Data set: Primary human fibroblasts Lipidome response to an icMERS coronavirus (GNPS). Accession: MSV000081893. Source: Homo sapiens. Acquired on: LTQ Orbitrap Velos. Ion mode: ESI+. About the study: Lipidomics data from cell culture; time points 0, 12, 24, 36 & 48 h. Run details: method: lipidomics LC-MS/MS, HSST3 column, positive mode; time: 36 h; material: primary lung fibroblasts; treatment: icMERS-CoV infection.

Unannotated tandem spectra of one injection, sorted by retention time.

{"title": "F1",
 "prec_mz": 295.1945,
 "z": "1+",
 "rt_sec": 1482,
 "msms": [[125.1380,384],[137.1418,875],[141.1146,536],[165.1353,585],[183.1251,399],[207.2282,510],[221.1457,529],[235.2917,665],[237.2488,385],[239.2470,518],[249.2578,1998],[251.2285,487],[277.3141,9999],[278.3106,455]]}

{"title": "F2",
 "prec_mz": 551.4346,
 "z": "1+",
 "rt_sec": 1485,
 "msms": [[104.1068,534],[184.0727,1128],[185.0765,204],[295.1935,8925],[313.2043,9999],[331.2144,777]]}

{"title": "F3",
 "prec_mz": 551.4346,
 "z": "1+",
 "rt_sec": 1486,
 "msms": [[295.2141,9999],[295.8630,528],[313.1939,282],[533.5128,1129]]}

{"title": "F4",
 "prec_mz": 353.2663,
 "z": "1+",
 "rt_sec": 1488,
 "msms": [[95.0903,1515],[109.0828,2811],[123.0922,3368],[137.0883,2441],[151.0929,5783],[165.1187,2596],[179.1217,1460],[191.1399,2570],[193.1285,3359],[275.2857,1420],[293.2592,1517],[309.3332,1936],[317.3110,5118],[335.3076,9999]]}

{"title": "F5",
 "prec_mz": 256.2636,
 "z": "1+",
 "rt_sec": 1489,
 "msms": [[99.1143,285],[121.0997,242],[137.1137,809],[139.1217,552],[153.1955,252],[170.2203,489],[196.1398,3813],[203.2444,536],[210.2034,700],[211.2234,385],[214.1078,2203],[221.9280,255],[238.2335,9999],[239.1667,7728]]}

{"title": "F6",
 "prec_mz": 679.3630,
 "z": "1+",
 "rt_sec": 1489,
 "msms": [[128.9527,219],[133.0856,545],[184.0726,9999],[185.0765,1061],[211.0921,217],[301.2103,304],[309.2777,2688],[423.1974,469],[491.3321,527],[505.3474,511],[607.3911,308]]}

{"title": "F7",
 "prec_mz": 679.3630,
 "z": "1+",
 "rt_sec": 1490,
 "msms": [[184.0347,7266],[309.3360,5584],[423.2138,1857],[491.4427,747],[505.3844,1545],[618.0677,888],[619.5359,2150],[621.3833,6678],[623.4808,867],[643.5137,839],[647.5497,1348],[660.7914,3256],[661.5746,9999],[662.5981,7340]]}

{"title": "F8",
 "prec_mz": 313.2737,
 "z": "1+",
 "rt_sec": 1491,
 "msms": [[81.0956,1368],[95.0924,2013],[97.1063,1241],[109.0981,2102],[123.0719,1893],[125.1389,737],[137.1103,1341],[239.2223,8124],[257.2338,9999],[267.2454,763],[268.2720,1706],[285.2964,2021],[295.2410,984],[313.2774,8627]]}

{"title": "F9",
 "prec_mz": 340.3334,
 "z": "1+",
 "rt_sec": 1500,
 "msms": [[256.3029,622],[266.3315,1048],[267.2828,7861],[280.3032,4104],[281.2599,547],[282.2440,565],[294.1183,865],[295.3047,401],[298.3367,2925],[304.3292,918],[305.3218,606],[312.3469,4895],[322.2768,9999],[323.2231,1669]]}

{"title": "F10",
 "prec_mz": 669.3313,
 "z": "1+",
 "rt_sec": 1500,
 "msms": [[181.0256,1052],[245.0930,354],[283.1088,302],[301.1558,862],[313.1194,753],[369.1818,6987],[501.1430,416],[557.2053,3503],[613.2675,9999],[669.3302,4204]]}

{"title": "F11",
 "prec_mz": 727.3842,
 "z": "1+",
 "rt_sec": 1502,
 "msms": [[184.0726,1137],[369.1820,2780],[371.1565,269],[557.2051,1152],[613.2667,8485],[643.2830,211],[669.3290,9999]]}

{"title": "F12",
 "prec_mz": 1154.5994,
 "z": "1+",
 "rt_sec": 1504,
 "msms": [[409.4303,3484],[500.3519,3861],[582.5233,3729],[651.8889,5136],[737.7498,3373],[876.9121,6575],[898.6467,3905],[991.6390,4462],[1020.8433,3695],[1067.8262,5100],[1098.5795,4152],[1117.6447,5227],[1136.8470,6022],[1137.8119,9999]]}

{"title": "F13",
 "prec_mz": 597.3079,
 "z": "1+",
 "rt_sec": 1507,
 "msms": [[340.3544,1778],[341.3283,3265],[353.3528,1545],[369.3183,1854],[521.5497,1476],[537.5290,3996],[539.5658,4647],[541.2549,8651],[553.4343,2066],[561.4598,1997],[569.5040,1375],[578.9040,4349],[579.5364,9999],[580.6684,6157]]}

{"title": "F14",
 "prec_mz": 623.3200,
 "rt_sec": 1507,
 "msms": [[433.1514,52],[434.1570,112],[435.1577,104],[565.2482,64],[566.2493,700],[567.2527,1528],[623.3147,9999]]}

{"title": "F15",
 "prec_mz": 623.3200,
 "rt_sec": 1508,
 "msms": [[367.2730,331],[547.3925,242],[563.4520,698],[565.3940,947],[566.3571,3475],[567.3249,9999],[604.8865,534],[605.6237,985],[606.5221,389],[614.8598,267]]}

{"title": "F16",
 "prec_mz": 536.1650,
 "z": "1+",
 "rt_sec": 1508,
 "msms": [[149.0444,5307],[167.0549,1610],[221.0835,903],[223.0628,966],[225.0424,446],[239.0942,652],[281.0504,5541],[299.0609,9999],[315.2368,280],[326.9648,509],[341.0168,778],[344.9752,2446],[359.0276,1567],[415.0353,3869]]}

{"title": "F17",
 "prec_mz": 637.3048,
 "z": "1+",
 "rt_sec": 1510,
 "msms": [[337.0229,643],[393.0851,1490],[469.1155,469],[525.1785,3823],[581.2403,9999],[637.3026,1465]]}

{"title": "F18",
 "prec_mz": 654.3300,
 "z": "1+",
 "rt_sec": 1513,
 "msms": [[283.3219,547],[310.3457,625],[311.3031,390],[486.5768,321],[501.5961,365],[515.5813,275],[542.5116,1401],[580.5585,209],[582.6274,234],[596.5697,390],[636.4630,2895],[637.4980,9999],[638.4830,235]]}

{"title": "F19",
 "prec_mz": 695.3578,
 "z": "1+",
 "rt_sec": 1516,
 "msms": [[324.0884,3976],[371.2612,3835],[439.3151,4002],[507.4889,3649],[557.6993,6752],[597.6016,4884],[608.6364,3514],[621.5500,6030],[635.6452,4608],[637.6342,7541],[659.6051,7201],[663.7440,3405],[677.6415,9999],[678.4310,3649]]}

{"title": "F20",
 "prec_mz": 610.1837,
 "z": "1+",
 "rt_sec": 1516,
 "msms": [[149.0443,4433],[167.0548,1244],[221.0833,5200],[239.0939,3176],[266.9982,1090],[281.0501,2790],[285.0086,9706],[299.0606,4812],[309.2777,6303],[310.2809,9916],[344.9749,1438],[355.0685,9999],[400.9832,2406],[418.9940,1629]]}

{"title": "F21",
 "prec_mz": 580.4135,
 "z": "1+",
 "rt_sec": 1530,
 "msms": [[376.2933,219],[478.4914,239],[496.4063,9999],[497.4134,402],[524.4245,2275],[525.2604,1924],[562.4797,465]]}

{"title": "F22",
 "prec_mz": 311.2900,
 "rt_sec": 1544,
 "msms": [[97.0793,685],[109.0637,678],[123.0570,768],[149.1169,1551],[151.1051,1155],[165.1453,647],[177.1834,677],[191.1857,2417],[237.2712,746],[255.2701,902],[265.2636,1242],[275.3070,6108],[279.3143,611],[293.2878,9999]]}

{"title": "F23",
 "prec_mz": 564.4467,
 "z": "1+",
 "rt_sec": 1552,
 "msms": [[309.2899,674],[310.2962,1231],[547.5603,1196],[548.4954,9999]]}

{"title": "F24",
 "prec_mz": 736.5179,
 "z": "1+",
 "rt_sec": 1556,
 "msms": [[171.1294,3813],[199.2338,954],[227.2285,9999],[309.3870,269],[487.4504,436],[608.5721,212],[654.5635,670],[676.6470,300],[700.7603,237],[704.7410,243],[718.6941,1659],[719.6125,8344],[720.4857,246]]}

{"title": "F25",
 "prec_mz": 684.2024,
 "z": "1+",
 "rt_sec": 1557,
 "msms": [[149.0444,2680],[221.0833,3183],[225.0421,2680],[239.0938,1808],[281.0501,1055],[285.0088,1816],[297.2781,939],[299.0609,1651],[341.0166,4836],[355.0685,5776],[359.0273,9999],[400.9842,978],[418.9935,737],[429.0873,3435]]}

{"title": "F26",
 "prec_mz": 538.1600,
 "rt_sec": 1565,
 "msms": [[149.0444,6132],[151.0411,1748],[167.0550,1732],[184.0728,2568],[281.0504,4548],[282.0504,1913],[283.0474,5302],[299.0608,8168],[300.0615,3750],[301.0580,9999],[346.9734,1505],[361.0253,2005],[417.0334,9706],[505.1036,2610]]}

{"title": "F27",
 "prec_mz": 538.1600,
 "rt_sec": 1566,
 "msms": [[281.0212,868],[282.0174,376],[283.0138,1024],[478.3971,242],[504.3874,267],[505.1942,3349],[519.5007,427],[520.5802,2174],[521.2472,9999]]}

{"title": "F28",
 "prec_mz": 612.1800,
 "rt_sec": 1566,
 "msms": [[149.0444,1330],[221.0835,2174],[223.0801,944],[239.0941,1557],[281.0502,868],[285.0090,967],[287.0057,807],[299.0608,1228],[301.0582,1078],[355.0689,5942],[356.0695,3938],[357.0666,9999],[402.9807,769],[417.0339,1204]]}

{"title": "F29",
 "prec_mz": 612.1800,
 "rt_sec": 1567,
 "msms": [[221.0372,491],[281.0075,494],[283.1255,342],[355.1035,5341],[356.0844,3469],[357.0910,9999],[371.1869,334],[373.1855,611],[527.3671,336],[554.5163,308],[579.2723,1048],[593.5060,649],[594.5461,1128],[595.3809,1091]]}

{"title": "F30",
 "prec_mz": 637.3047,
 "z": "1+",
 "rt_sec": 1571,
 "msms": [[337.0224,620],[393.0851,1577],[469.1159,400],[525.1784,3679],[581.2404,9999],[637.3019,1346]]}

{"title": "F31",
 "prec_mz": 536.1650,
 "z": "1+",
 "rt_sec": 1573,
 "msms": [[149.0444,4943],[167.0549,1429],[221.0836,960],[223.0628,968],[225.0423,336],[239.0941,599],[281.0504,5717],[299.0610,9999],[326.9648,406],[341.0168,771],[344.9753,1959],[359.0276,1548],[415.0353,4238],[503.1060,276]]}

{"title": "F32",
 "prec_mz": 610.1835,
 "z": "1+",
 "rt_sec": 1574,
 "msms": [[149.0444,1551],[167.0549,462],[221.0835,2439],[239.0940,1543],[266.9979,291],[281.0503,1150],[285.0088,2763],[299.0609,2229],[310.2811,318],[344.9754,495],[355.0688,9999],[400.9834,1010],[415.0353,1093],[418.9943,735]]}

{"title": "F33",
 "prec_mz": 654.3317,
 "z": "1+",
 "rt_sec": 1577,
 "msms": [[524.4611,242],[569.4111,372],[580.5919,407],[581.4963,744],[594.4614,513],[595.4280,220],[596.5049,1699],[598.4674,319],[618.4154,280],[619.6419,442],[636.3971,2697],[637.4359,9999],[638.2388,320],[646.1761,285]]}

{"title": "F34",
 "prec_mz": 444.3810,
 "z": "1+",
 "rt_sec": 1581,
 "msms": [[257.2820,598],[285.3051,487],[324.3266,1384],[342.3543,437],[359.2817,1246],[368.3278,546],[386.2777,1407],[387.3062,1134],[388.4455,970],[399.3966,651],[409.3455,1588],[421.3126,441],[426.3511,7641],[427.3056,9999]]}

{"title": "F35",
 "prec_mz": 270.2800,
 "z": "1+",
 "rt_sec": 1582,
 "msms": [[137.1622,216],[158.1863,228],[210.2397,507],[211.2701,285],[213.1449,242],[214.2027,328],[228.2007,9999],[234.2721,624],[235.2019,383],[252.2989,2013],[253.2523,1153]]}

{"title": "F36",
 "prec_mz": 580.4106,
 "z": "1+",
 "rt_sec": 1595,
 "msms": [[478.4126,267],[496.4110,9999],[497.4076,422],[524.4418,1067],[525.2784,767],[562.5306,1037]]}

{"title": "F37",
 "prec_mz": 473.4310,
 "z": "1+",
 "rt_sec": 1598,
 "msms": [[228.2476,652],[239.1426,702],[244.1737,808],[325.2853,646],[341.2134,662],[389.4169,1017],[413.3047,741],[415.4062,922],[417.3436,4887],[427.3695,752],[437.0903,1263],[445.4004,873],[455.3227,9999],[456.3474,4985]]}

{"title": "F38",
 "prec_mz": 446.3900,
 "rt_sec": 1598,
 "msms": [[149.0431,1391],[149.0583,1519],[176.9915,1431],[181.9180,1138],[251.8429,1077],[297.2778,9229],[342.0171,1755],[345.2369,2137],[346.2419,9999],[359.0290,1610],[360.0275,4270],[416.3200,2143],[428.3386,2371],[428.3910,1387]]}

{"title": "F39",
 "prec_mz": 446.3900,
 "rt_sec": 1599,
 "msms": [[297.3337,787],[342.1002,473],[345.3162,715],[346.3155,1095],[386.2614,474],[387.3451,433],[388.3922,482],[390.3021,651],[411.2883,508],[428.3486,3071],[429.2371,3440],[430.1004,9999],[431.1242,323],[446.3891,3193]]}

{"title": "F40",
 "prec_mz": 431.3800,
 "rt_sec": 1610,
 "msms": [[98.9840,6284],[149.0441,238],[208.9525,967],[210.9495,457],[311.2935,3210],[312.2967,9999],[343.0143,325],[361.0245,624],[413.0762,236]]}

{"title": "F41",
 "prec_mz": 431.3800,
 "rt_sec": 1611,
 "msms": [[173.1681,508],[208.9593,862],[244.2302,1900],[311.3302,3132],[312.3363,9999],[312.9408,717],[318.9715,2210],[320.9459,4150],[342.1385,438],[343.1724,2247],[373.4223,377],[403.4471,536],[413.4379,4108],[414.4174,644]]}

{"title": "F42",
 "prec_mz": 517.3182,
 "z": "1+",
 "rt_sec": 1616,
 "msms": [[251.0797,1107],[356.3851,1087],[377.2804,4243],[387.3546,1053],[391.3356,2968],[443.3458,1137],[457.5056,1466],[459.3995,1831],[461.3177,1487],[473.4524,1216],[485.4630,1131],[498.5914,1216],[499.4802,9999],[500.4442,2187]]}

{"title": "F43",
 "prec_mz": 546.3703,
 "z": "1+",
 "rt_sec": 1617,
 "msms": [[417.3102,296],[445.6770,325],[459.1497,1051],[461.2160,721],[470.4936,263],[486.5909,645],[487.4050,1023],[488.3733,761],[511.4241,807],[514.2014,431],[527.5977,749],[528.5038,2925],[529.5367,9999],[530.1683,285]]}

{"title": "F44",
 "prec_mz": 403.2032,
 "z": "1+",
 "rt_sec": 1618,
 "msms": [[291.2339,530],[329.2081,1156],[347.2117,9999],[348.1968,239],[385.3630,1515],[386.3477,394]]}

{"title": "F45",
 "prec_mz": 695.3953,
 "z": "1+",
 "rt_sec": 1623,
 "msms": [[102.1276,9999],[184.0726,500],[353.1868,973],[506.3428,223],[581.2767,2043],[637.3398,5864]]}

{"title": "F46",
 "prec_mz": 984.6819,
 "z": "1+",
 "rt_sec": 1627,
 "msms": [[199.2130,2107],[227.1861,9999],[228.0576,317],[243.3045,302],[255.3004,501],[359.3382,367],[459.4466,561],[513.4511,416],[531.5640,402],[900.5087,353],[949.7345,574],[966.6674,897],[967.7595,5903],[968.7195,448]]}

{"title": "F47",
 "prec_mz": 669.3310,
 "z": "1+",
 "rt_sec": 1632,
 "msms": [[181.0254,1252],[245.0928,425],[283.1083,466],[301.1554,1402],[313.1190,991],[369.1815,8212],[501.1412,545],[557.2048,4206],[613.2670,9999],[669.3289,4104]]}

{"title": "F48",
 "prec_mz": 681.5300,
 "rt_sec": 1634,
 "msms": [[97.1010,453],[102.0672,972],[117.0907,1461],[124.0803,791],[131.0702,666],[133.0856,9999],[146.0939,499],[175.0960,677],[177.1114,3549],[184.0728,899],[221.1376,749],[510.3674,1642],[594.4242,4978],[681.5299,763]]}

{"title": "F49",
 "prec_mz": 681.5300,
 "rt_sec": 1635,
 "msms": [[177.1366,365],[229.7807,269],[356.0543,449],[377.9346,295],[449.8301,318],[538.4878,248],[547.0656,1687],[594.5594,5170],[623.6488,346],[629.7529,267],[651.3329,566],[663.5757,669],[664.5233,383],[673.2285,9999]]}

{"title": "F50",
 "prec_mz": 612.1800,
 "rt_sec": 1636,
 "msms": [[149.0443,3391],[221.0833,3530],[223.0794,1322],[239.0941,2018],[281.0499,1345],[285.0086,3579],[286.0094,1463],[287.0059,2649],[299.0608,2258],[301.0579,1771],[355.0684,6098],[356.0690,3794],[357.0661,9999],[402.9805,1656]]}

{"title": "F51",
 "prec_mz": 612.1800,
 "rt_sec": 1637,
 "msms": [[221.0701,354],[281.1673,438],[283.1274,366],[355.1119,4240],[356.1118,2668],[357.0877,7128],[371.1801,525],[373.1255,481],[579.2285,804],[587.4086,494],[593.6793,353],[594.6519,967],[595.5464,9999],[596.1495,538]]}

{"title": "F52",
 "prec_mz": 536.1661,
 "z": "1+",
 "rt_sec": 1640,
 "msms": [[149.0444,4973],[167.0550,1608],[221.0835,998],[223.0628,911],[225.0421,332],[239.0939,676],[281.0504,5805],[299.0609,9999],[326.9643,419],[341.0166,807],[344.9753,2075],[359.0276,1753],[415.0353,4548],[503.1067,305]]}

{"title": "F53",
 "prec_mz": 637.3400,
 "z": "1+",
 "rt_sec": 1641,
 "msms": [[147.1165,432],[165.0307,1372],[229.0984,238],[241.0617,778],[297.1244,1174],[337.0227,975],[353.1867,9999],[393.0853,3280],[449.1485,371],[469.1135,540],[525.1646,1819],[525.2271,1983],[581.2137,3275],[581.2898,7465]]}

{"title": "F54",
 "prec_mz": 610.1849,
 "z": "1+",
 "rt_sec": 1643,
 "msms": [[149.0444,1503],[167.0549,461],[221.0834,2420],[239.0939,1581],[266.9977,308],[281.0503,1300],[285.0087,2878],[299.0608,2033],[309.2778,253],[344.9753,489],[355.0687,9999],[400.9835,1001],[415.0352,981],[418.9939,740]]}

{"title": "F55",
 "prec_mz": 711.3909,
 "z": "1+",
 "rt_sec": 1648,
 "msms": [[357.1559,756],[423.4181,1050],[526.8884,628],[613.7001,1027],[627.3466,705],[637.5475,1127],[648.4011,761],[650.2712,763],[651.5625,1838],[653.3887,9999],[692.5836,919],[693.5234,3903],[694.6388,2610],[702.8256,894]]}

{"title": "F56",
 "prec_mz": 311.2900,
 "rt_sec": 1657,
 "msms": [[109.1378,724],[125.1461,600],[143.0810,1137],[149.1287,712],[151.1214,834],[167.2082,1525],[249.2192,518],[251.2384,832],[253.3148,638],[255.0637,1168],[265.2459,590],[275.2907,2978],[279.2798,993],[293.2808,9999]]}

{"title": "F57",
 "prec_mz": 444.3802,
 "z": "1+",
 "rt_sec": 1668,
 "msms": [[188.1907,1322],[223.0818,1269],[224.0521,1146],[311.2876,6684],[318.2607,2656],[342.3250,979],[359.1863,1110],[384.2384,2724],[387.2969,1728],[388.3228,5361],[409.2435,2043],[426.3702,9999],[427.2887,9755],[435.7646,838]]}

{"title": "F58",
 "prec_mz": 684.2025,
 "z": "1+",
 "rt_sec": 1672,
 "msms": [[149.0443,4069],[167.0548,1339],[221.0833,3166],[225.0419,3620],[239.0939,2143],[281.0506,1066],[285.0086,3693],[299.0606,2202],[341.0166,4760],[355.0685,3203],[359.0273,9999],[400.9833,1374],[418.9937,890],[429.0872,628]]}

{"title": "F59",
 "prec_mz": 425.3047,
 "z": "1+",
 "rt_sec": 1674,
 "msms": [[211.1441,1133],[267.2043,3825],[321.3303,1374],[323.2891,9999],[351.4337,815],[365.3547,1052],[367.4134,445],[369.3217,3491],[381.3915,4126],[389.4574,492],[393.4799,560],[397.4143,1528],[407.4392,5546],[408.4504,789]]}

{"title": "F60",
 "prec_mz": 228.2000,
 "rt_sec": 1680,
 "msms": [[151.1762,321],[175.2096,3447],[193.2111,9516],[210.2252,1667],[211.2008,9999],[211.9498,317]]}

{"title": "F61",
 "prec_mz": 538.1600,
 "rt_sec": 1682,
 "msms": [[149.0443,6640],[151.0409,1788],[167.0551,2106],[281.0502,4799],[282.0501,2152],[283.0473,5732],[299.0606,8246],[300.0610,3711],[301.0578,9569],[346.9725,1457],[361.0247,2084],[416.0353,1555],[417.0335,9999],[505.1036,2688]]}

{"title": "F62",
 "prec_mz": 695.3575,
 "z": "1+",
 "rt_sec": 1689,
 "msms": [[311.3774,2632],[510.5695,1778],[537.3237,1839],[593.6115,4057],[610.3018,1638],[611.3881,1692],[634.7539,2167],[635.6306,3686],[636.5635,1666],[637.6744,2685],[639.3923,4014],[676.7980,3935],[677.5941,9999],[678.5085,2876]]}

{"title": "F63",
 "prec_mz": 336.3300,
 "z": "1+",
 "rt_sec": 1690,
 "msms": [[125.1454,1902],[138.1527,1095],[152.1276,1168],[164.1686,1320],[166.1608,1777],[179.1959,877],[251.2811,1225],[252.3084,1555],[266.2958,1181],[276.2364,1244],[277.3324,1005],[300.3156,953],[301.2799,3043],[319.3360,9999]]}

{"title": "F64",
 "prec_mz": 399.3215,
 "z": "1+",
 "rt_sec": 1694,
 "msms": [[111.0202,547],[129.0240,1398],[199.0684,1222],[225.1695,454],[255.1523,9247],[273.1776,2499],[299.1934,9999],[300.1688,439],[311.3014,663],[343.3415,1360],[353.4331,507],[363.4113,485],[381.3500,3420],[382.3318,2636]]}

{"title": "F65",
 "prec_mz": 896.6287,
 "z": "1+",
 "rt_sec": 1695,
 "msms": [[199.1212,5698],[227.1419,9999],[227.8364,476],[459.3975,333],[487.4022,342],[503.4547,470],[531.4982,337],[697.6527,226],[809.6779,237],[838.1399,243],[878.6669,809],[879.7867,4228]]}

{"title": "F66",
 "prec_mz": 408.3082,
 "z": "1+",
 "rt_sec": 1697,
 "msms": [[136.0416,1070],[220.1481,1309],[221.1376,6463],[222.1232,2048],[249.2433,3764],[250.2429,6998],[266.1589,3730],[273.2457,1596],[294.2106,2755],[362.3103,6417],[376.4312,1433],[389.4514,2426],[390.3884,9999],[391.3162,4960]]}

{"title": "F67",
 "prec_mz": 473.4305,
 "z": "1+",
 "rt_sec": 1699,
 "msms": [[267.2071,1504],[281.1906,930],[389.2744,1413],[413.2878,2678],[414.1733,951],[415.3726,1686],[417.2610,5966],[418.1841,925],[427.4656,1438],[438.4229,1380],[454.7020,1126],[455.3492,9999],[456.3617,5639],[457.3211,947]]}

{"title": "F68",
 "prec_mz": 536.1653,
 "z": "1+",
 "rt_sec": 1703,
 "msms": [[149.0444,4873],[167.0550,1593],[221.0835,1020],[223.0628,1006],[225.0422,348],[239.0941,738],[281.0503,5766],[299.0609,9999],[326.9642,364],[341.0167,767],[344.9752,2048],[359.0274,1645],[415.0352,4282],[503.1056,269]]}

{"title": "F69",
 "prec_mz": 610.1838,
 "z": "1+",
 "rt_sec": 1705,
 "msms": [[149.0445,1548],[167.0549,467],[171.1374,370],[221.0836,2442],[227.2001,315],[239.0942,1714],[281.0503,1129],[285.0089,2705],[299.0610,2159],[344.9754,466],[355.0688,9999],[400.9837,1052],[415.0353,950],[418.9945,706]]}

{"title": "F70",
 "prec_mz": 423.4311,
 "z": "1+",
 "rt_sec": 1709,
 "msms": [[140.1062,8522],[301.2615,343],[311.2743,383],[349.4272,1355],[350.3698,525],[361.3339,401],[363.3620,625],[365.3782,564],[367.3152,1716],[377.3617,2557],[387.4298,799],[395.3873,345],[405.3838,9999],[406.3812,1516]]}

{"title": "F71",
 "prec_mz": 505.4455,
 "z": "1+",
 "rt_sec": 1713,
 "msms": [[281.1598,2470],[351.3854,383],[393.3481,9999],[487.4559,743],[488.4309,522]]}

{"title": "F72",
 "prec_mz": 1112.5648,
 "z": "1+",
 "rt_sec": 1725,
 "msms": [[273.2402,3675],[617.6183,5008],[682.8931,3944],[736.5642,3539],[828.3921,4202],[969.7012,4986],[1031.9788,4666],[1039.0077,4609],[1064.7310,8593],[1070.0723,3873],[1080.9895,3482],[1083.1775,4576],[1095.0011,6731],[1095.9128,9999]]}

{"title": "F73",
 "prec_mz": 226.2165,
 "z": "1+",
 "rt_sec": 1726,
 "msms": [[86.1064,1539],[100.0998,1511],[122.1090,299],[141.1860,1046],[150.1641,2335],[166.0833,6083],[167.1364,9999],[167.9617,676],[173.2136,1579],[180.2298,444],[184.2129,772],[191.2296,599],[208.1268,6469],[209.1202,1858]]}

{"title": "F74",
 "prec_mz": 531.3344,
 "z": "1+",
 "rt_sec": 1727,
 "msms": [[109.1007,297],[123.1167,448],[191.1413,278],[264.9132,789],[309.1608,1730],[345.1225,430],[377.3000,760],[401.1863,319],[418.2923,446],[419.1975,564],[441.2524,1020],[443.2325,608],[446.3588,1627],[475.2590,9999]]}

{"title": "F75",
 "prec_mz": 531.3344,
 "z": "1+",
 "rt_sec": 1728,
 "msms": [[377.3409,467],[401.2914,581],[419.2899,587],[441.3569,556],[446.3995,1222],[457.3492,386],[471.3634,779],[473.4326,588],[475.2843,9999],[487.0150,376],[495.5669,470],[512.6103,640],[513.4855,2345],[514.4000,680]]}

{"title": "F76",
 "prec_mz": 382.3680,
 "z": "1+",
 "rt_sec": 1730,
 "msms": [[123.1417,502],[298.2531,389],[308.3775,824],[322.4009,1070],[324.3432,786],[326.4064,738],[337.6676,445],[341.6989,638],[346.3946,1030],[347.3932,863],[350.4044,1069],[355.2648,2586],[364.3801,9999],[365.3777,5693]]}

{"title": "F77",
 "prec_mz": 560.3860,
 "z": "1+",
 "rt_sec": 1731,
 "msms": [[448.4938,1254],[473.3845,3726],[475.3894,1805],[497.4994,1489],[500.3873,1741],[502.6004,2143],[515.5541,751],[516.6212,755],[525.2806,2137],[528.6268,777],[541.5905,3044],[542.4597,9999],[543.3860,7333],[551.7252,2716]]}

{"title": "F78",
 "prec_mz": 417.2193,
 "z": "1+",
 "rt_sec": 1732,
 "msms": [[305.1575,439],[319.0851,676],[361.1711,9999],[362.2072,503],[363.1985,1338],[375.1690,922],[399.3531,1256],[400.3346,268]]}

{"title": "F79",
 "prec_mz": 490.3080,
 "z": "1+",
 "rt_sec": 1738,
 "msms": [[295.3562,507],[378.2926,502],[402.1760,762],[405.2430,689],[416.3417,763],[429.3996,469],[430.4298,812],[432.3769,742],[434.2829,807],[446.4501,526],[455.2950,2129],[471.5223,565],[472.3680,9999],[473.2938,5493]]}

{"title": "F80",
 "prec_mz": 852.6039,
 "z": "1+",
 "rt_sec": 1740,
 "msms": [[199.1470,6201],[227.1558,9999],[227.8333,574],[331.3236,249],[459.4062,513],[487.3788,627],[503.4185,297],[531.4962,225],[653.5407,217],[765.7014,363],[834.6086,742],[835.7469,3918]]}

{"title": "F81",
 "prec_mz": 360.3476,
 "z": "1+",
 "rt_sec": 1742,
 "msms": [[85.0894,908],[111.0632,388],[115.1039,6420],[151.1615,346],[191.2068,753],[192.2173,425],[255.2051,374],[263.1162,561],[305.2066,9999],[307.2203,1455],[319.1539,734],[325.3347,482],[342.3577,1997],[343.2513,2585]]}

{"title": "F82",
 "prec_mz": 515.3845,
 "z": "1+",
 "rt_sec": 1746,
 "msms": [[325.3620,641],[383.4556,563],[385.3479,772],[403.3969,1103],[441.4490,662],[455.3620,1988],[457.4074,911],[458.3870,585],[459.3527,3872],[473.5038,1163],[479.4867,668],[483.3919,752],[497.4702,9999],[498.4669,3696]]}

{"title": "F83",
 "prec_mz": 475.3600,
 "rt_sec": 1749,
 "msms": [[195.1368,676],[196.1405,498],[307.0996,209],[361.1545,247],[362.1584,1656],[363.1609,2737],[418.2206,3078],[419.2236,9999],[475.3639,565]]}

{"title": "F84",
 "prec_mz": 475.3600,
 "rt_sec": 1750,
 "msms": [[417.4093,386],[418.3203,2107],[419.3214,5317],[457.4693,1268],[458.3982,9999],[459.0118,409]]}

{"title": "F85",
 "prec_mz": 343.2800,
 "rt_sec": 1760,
 "msms": [[101.0381,454],[119.1139,1969],[203.2217,430],[217.2104,510],[231.0744,5527],[243.1255,699],[255.1807,543],[269.2864,524],[283.2194,1195],[287.2866,655],[299.2938,451],[311.3000,566],[325.3018,9999],[326.2802,846]]}

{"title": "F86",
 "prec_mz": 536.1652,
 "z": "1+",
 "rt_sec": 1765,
 "msms": [[147.0651,284],[149.0444,4958],[167.0549,1510],[221.0834,979],[223.0627,1075],[225.0421,373],[239.0941,703],[281.0504,5663],[299.0609,9999],[326.9647,443],[341.0169,777],[344.9753,2041],[359.0275,1761],[415.0353,4609]]}

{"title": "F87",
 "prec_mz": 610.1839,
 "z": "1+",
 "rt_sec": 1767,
 "msms": [[149.0444,4174],[167.0548,1388],[221.0834,4904],[239.0939,3274],[266.9981,948],[281.0501,2715],[285.0087,9999],[299.0609,4724],[307.1881,773],[344.9754,1581],[355.0687,9525],[400.9834,2362],[415.0354,804],[418.9939,1640]]}

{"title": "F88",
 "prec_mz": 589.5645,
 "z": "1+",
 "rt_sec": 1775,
 "msms": [[306.2571,8078],[311.3170,4929],[459.5092,1680],[489.4326,1944],[502.5082,3924],[529.5140,2655],[531.4326,5107],[545.1970,1484],[553.6656,1248],[557.4553,1701],[571.5483,9999],[572.5226,3497],[573.4988,2215],[580.8806,2666]]}

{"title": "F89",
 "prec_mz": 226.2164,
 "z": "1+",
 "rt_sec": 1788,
 "msms": [[100.1329,1401],[110.9568,293],[142.1358,248],[150.1910,1406],[166.1043,5131],[167.1552,9999],[168.1700,1180],[176.1076,253],[181.0541,207],[193.2418,559],[208.2527,3759],[209.2408,2522],[209.9738,223]]}

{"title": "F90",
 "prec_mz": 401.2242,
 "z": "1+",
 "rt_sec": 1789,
 "msms": [[289.0977,124],[311.2932,1030],[312.2963,255],[340.3555,60],[345.1601,2346],[401.2224,9999]]}

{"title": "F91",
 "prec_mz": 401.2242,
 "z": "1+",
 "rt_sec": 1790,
 "msms": [[269.1908,459],[275.3291,473],[289.1568,421],[300.3022,397],[311.3232,4098],[312.3694,975],[340.3748,380],[343.2725,421],[345.2006,9999],[346.3671,572],[365.3323,656],[382.4149,862],[383.4326,3290],[384.3030,1224]]}
